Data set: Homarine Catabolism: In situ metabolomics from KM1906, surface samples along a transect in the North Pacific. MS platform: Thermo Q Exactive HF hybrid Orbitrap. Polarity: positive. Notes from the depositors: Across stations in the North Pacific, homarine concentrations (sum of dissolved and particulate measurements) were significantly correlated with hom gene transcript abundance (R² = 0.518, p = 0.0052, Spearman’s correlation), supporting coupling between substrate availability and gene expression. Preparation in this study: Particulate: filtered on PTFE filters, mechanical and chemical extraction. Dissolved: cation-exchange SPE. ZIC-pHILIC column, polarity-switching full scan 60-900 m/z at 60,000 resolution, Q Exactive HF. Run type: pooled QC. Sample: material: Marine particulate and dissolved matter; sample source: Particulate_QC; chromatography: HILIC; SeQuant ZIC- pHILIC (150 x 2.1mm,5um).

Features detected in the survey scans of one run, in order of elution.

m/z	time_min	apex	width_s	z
261.037	12.72	3.0e4	11	-
259.008	12.73	1.2e5	119	-
262.151	12.73	1.1e5	13	-
228.232	12.73	4.0e4	108	-
260.009	12.73	4.0e4	15	-
411.989	12.73	3.5e4	24	-
134.999	12.73	3.4e4	24	-
325.043	12.75	6.5e4	26	-
308.991	12.75	4.2e4	32	-
99.056	12.76	8.9e4	98	-
223.075	12.76	4.7e4	13	-
204.134	12.76	4.5e4	18	-
499.952	12.76	3.4e4	15	-
178.123	12.76	3.4e4	34	-
275.171	12.78	8.9e4	16	-
496.918	12.78	3.3e4	28	-
343.154	12.78	3.1e4	27	-
97.077	12.79	4.7e4	44	-
102.536	12.79	2.9e4	12	-
96.958	12.81	7.4e4	74	-
267.976	12.81	3.0e4	9	-
252.144	12.81	2.9e4	14	-
438.998	12.82	4.2e4	85	-
104.050	12.82	3.8e4	6	-
228.019	12.82	3.1e4	15	-
212.986	12.84	3.9e4	41	-
140.011	12.84	3.6e4	29	-
103.087	12.85	4.2e4	15	-
179.054	12.85	3.1e4	16	-
137.063	12.87	8.5e4	70	-
271.275	12.87	3.9e4	55	-
308.116	12.87	3.8e4	10	-
396.395	12.87	3.8e4	52	-
112.087	12.87	3.8e4	71	-
142.048	12.87	3.6e4	22	-
122.072	12.87	3.4e4	5	-
251.985	12.87	3.4e4	31	-
122.687	12.87	3.2e4	15	-
96.056	12.87	3.1e4	21	-
254.999	12.87	3.0e4	15	-
